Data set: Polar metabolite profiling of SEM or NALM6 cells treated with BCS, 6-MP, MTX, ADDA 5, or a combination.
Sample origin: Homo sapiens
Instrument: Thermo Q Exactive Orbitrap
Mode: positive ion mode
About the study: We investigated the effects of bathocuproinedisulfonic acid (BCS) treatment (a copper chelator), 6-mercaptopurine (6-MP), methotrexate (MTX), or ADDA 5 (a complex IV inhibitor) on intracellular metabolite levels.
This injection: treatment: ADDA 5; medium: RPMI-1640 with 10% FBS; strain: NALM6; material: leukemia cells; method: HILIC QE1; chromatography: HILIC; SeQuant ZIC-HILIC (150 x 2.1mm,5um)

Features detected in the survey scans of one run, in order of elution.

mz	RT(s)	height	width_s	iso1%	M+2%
160.097	8	5.7e4	7	-	-
176.139	10	7.1e4	25	-	-
197.122	10	6.6e4	25	-	-
314.196	10	4.6e4	7	-	-
549.231	11	8.0e4	25	-	-
445.382	11	7.1e4	13	-	-
140.045	11	5.1e4	13	-	-
237.169	11	4.3e4	12	-	-
125.093	13	2.5e5	9	-	-
124.072	13	1.8e5	13	-	-
221.055	14	6.9e4	19	-	-
136.086	14	6.8e4	19	-	-
161.096	14	4.9e4	10	-	-
74.099	16	8.0e4	9	-	-
425.286	16	4.5e4	16	-	-
124.051	19	3.4e5	10	-	-
178.061	19	8.2e4	7	-	-
98.047	20	1.5e5	6	-	-
169.060	20	6.3e4	59	-	-
209.153	20	6.0e4	10	-	-
239.066	20	5.9e4	10	-	-
197.985	20	5.5e4	15	-	-
256.263	20	5.0e4	9	-	-
197.092	22	6.1e4	10	-	-
73.076	23	2.4e5	9	-	-
192.076	23	5.0e4	12	-	-
124.124	25	3.8e5	9	-	-
146.165	25	7.4e4	30	-	-
182.009	25	5.5e4	24	-	-
536.164	25	5.4e4	25	-	-
459.415	26	6.9e4	21	-	-
451.258	26	6.2e4	7	-	-
314.196	26	4.9e4	12	-	-
196.133	26	4.9e4	18	-	-
415.173	26	4.4e4	13	-	-
663.453	28	7.0e5	10	-	-
737.545	28	5.7e5	12	-	-
723.512	28	2.1e5	10	-	-
765.576	28	1.2e5	7	-	-
551.170	28	1.1e5	10	-	-
238.122	28	6.0e4	15	-	-
346.331	28	5.9e4	12	-	-
179.045	29	8.3e4	96	-	-
220.119	29	4.7e4	21	-	-
244.154	29	4.4e4	9	-	-
75.100	31	5.8e5	12	-	-
124.050	31	5.3e5	15	-	-
115.123	31	1.5e5	15	-	-
270.242	31	6.0e4	19	-	-
308.167	32	5.8e4	12	-	-
167.033	32	4.9e4	9	-	-
360.374	32	4.0e4	19	-	-
124.062	35	8.3e4	33	-	-
117.070	35	5.2e4	13	-	-
221.055	35	4.7e4	12	-	-
109.076	35	4.5e4	24	-	-
96.055	37	7.0e4	19	-	-
82.052	38	6.3e5	6	-	-
254.120	38	2.7e5	25	-	-
104.107	38	2.1e5	16	-	-
181.108	38	1.8e5	13	-	-
124.732	38	1.6e5	16	-	-
738.548	38	1.5e5	25	-	-
236.110	38	1.3e5	13	-	-
439.223	38	9.7e4	24	-	-
97.063	38	9.1e4	16	-	-
186.076	38	9.0e4	24	-	-
170.092	38	8.7e4	10	-	-
302.247	38	8.4e4	19	-	-
144.138	38	8.2e4	82	-	-
123.040	38	8.2e4	31	-	-
396.162	38	7.9e4	24	-	-
440.943	38	7.9e4	19	-	-
205.060	38	7.9e4	7	-	-
154.097	38	7.6e4	7	-	-
184.133	38	7.6e4	13	-	-
133.060	38	7.1e4	82	-	-
282.143	38	7.0e4	12	-	-
213.098	38	6.9e4	18	-	-
164.082	38	6.9e4	19	-	-
339.160	38	6.7e4	31	-	-
150.102	38	6.4e4	13	-	-
270.115	38	6.3e4	16	-	-
243.056	38	6.2e4	36	-	-
141.085	38	6.0e4	9	-	-
169.072	38	5.9e4	13	-	-
113.034	38	5.6e4	24	-	-
264.105	38	5.4e4	9	-	-
363.160	38	4.9e4	24	-	-
425.409	38	4.8e4	10	-	-
464.373	40	5.7e4	16	-	-
88.021	41	7.9e4	31	-	-
130.086	41	5.4e4	28	-	-
123.091	41	5.0e4	24	-	-
208.169	41	5.0e4	19	-	-
254.084	43	6.5e4	21	-	-
152.047	43	5.6e4	13	-	-
194.084	43	4.3e4	15	-	-
124.050	44	4.9e5	27	-	-
124.096	44	4.4e5	18	-	-
130.061	44	7.9e4	83	-	-
307.267	44	6.3e4	13	-	-
150.018	44	5.8e4	7	-	-
124.124	46	5.6e5	12	-	-
139.074	46	5.5e5	6	-	-
82.052	46	5.3e5	6	-	-
124.102	46	3.7e5	10	-	-
124.055	46	8.5e4	16	-	-
211.071	46	5.9e4	15	-	-
182.009	46	5.1e4	26	-	-
72.068	47	6.3e5	10	-	-
144.065	49	7.3e4	21	-	-
512.285	49	4.7e4	13	-	-
181.060	50	5.9e4	23	-	-
161.096	50	4.5e4	18	-	-
710.516	52	1.2e5	42	-	-
191.164	52	5.8e4	38	-	-
178.061	52	4.3e4	10	-	-
186.185	52	4.3e4	10	-	-
425.287	52	4.1e4	10	-	-
551.170	53	8.6e4	11	-	-
429.182	53	7.2e4	12	-	-
318.190	53	6.4e4	15	-	-
210.094	53	5.5e4	14	-	-
533.292	55	3.4e5	15	-	-
453.256	55	1.5e5	13	-	-
278.247	55	7.9e4	30	-	-
158.165	55	7.1e4	9	-	-
314.196	55	7.0e4	34	-	-
129.065	55	6.7e4	55	-	-
365.026	55	5.8e4	80	-	-
145.133	55	5.8e4	25	-	-
80.167	55	4.5e4	10	-	-
279.101	56	8.3e4	35	-	-
329.153	56	6.7e4	17	-	-
464.373	56	6.5e4	20	-	-
457.290	56	6.0e4	22	-	-
245.194	56	5.9e4	14	-	-
215.139	56	5.5e4	21	-	-
398.178	56	4.8e4	22	-	-
227.175	56	4.5e4	19	-	-
124.123	58	4.5e5	6	-	-
124.100	58	1.4e5	28	-	-
451.258	58	5.3e4	12	-	-
167.033	58	5.0e4	23	-	-
170.092	58	4.5e4	25	-	-
136.050	59	9.8e4	83	-	-
300.216	59	8.5e4	48	-	-
179.060	59	7.5e4	27	-	-
188.128	59	6.9e4	17	-	-
144.102	59	6.4e4	46	-	-
289.247	59	6.1e4	13	-	-
255.111	59	5.6e4	19	-	-
169.097	59	5.0e4	14	-	-
117.070	59	4.1e4	11	-	-
99.068	61	2.3e5	17	-	-
126.055	61	8.6e4	20	-	-
165.077	61	7.9e4	13	-	-
166.013	61	7.2e4	33	-	-
161.071	61	6.4e4	24	-	-
140.126	61	5.8e4	38	-	-
396.998	61	5.0e4	12	-	-
168.029	61	4.2e4	16	-	-
100.039	62	9.3e4	13	-	-
130.086	62	6.8e4	18	-	-
136.075	62	5.9e4	13	-	-
225.196	62	4.0e4	10	-	-
256.263	64	6.5e4	32	-	-
123.040	64	6.4e4	20	-	-
158.092	64	4.1e4	14	-	-
288.114	65	4.8e4	13	-	-
113.034	67	5.6e4	14	-	-
139.074	69	6.3e5	10	-	-
163.097	69	4.4e5	10	-	-
98.047	69	1.4e5	15	-	-
187.180	69	6.7e4	65	-	-
242.211	69	6.6e4	10	-	-
80.049	69	6.1e4	51	-	-
186.185	69	5.8e4	13	-	-
141.089	69	5.5e4	31	-	-
148.087	69	5.4e4	10	-	-
205.086	70	8.0e4	64	-	-
124.123	72	4.7e5	16	-	-
124.098	72	1.6e5	51	-	-
399.250	72	5.5e4	27	-	-
168.011	72	4.8e4	8	-	-
368.167	74	1.6e5	26	-	-
535.174	74	1.4e5	10	-	-
459.415	74	1.0e5	5	-	-
512.284	74	8.6e4	41	-	-
462.209	74	7.4e4	10	-	-
420.116	74	7.4e4	15	-	-
255.111	74	7.3e4	8	-	-
154.097	74	7.2e4	16	-	-
682.485	74	6.9e4	21	-	-
154.990	74	6.8e4	28	-	-
471.269	74	6.6e4	22	-	-
339.160	74	6.6e4	10	-	-
414.173	74	5.2e4	13	-	-
204.065	74	4.8e4	15	-	-
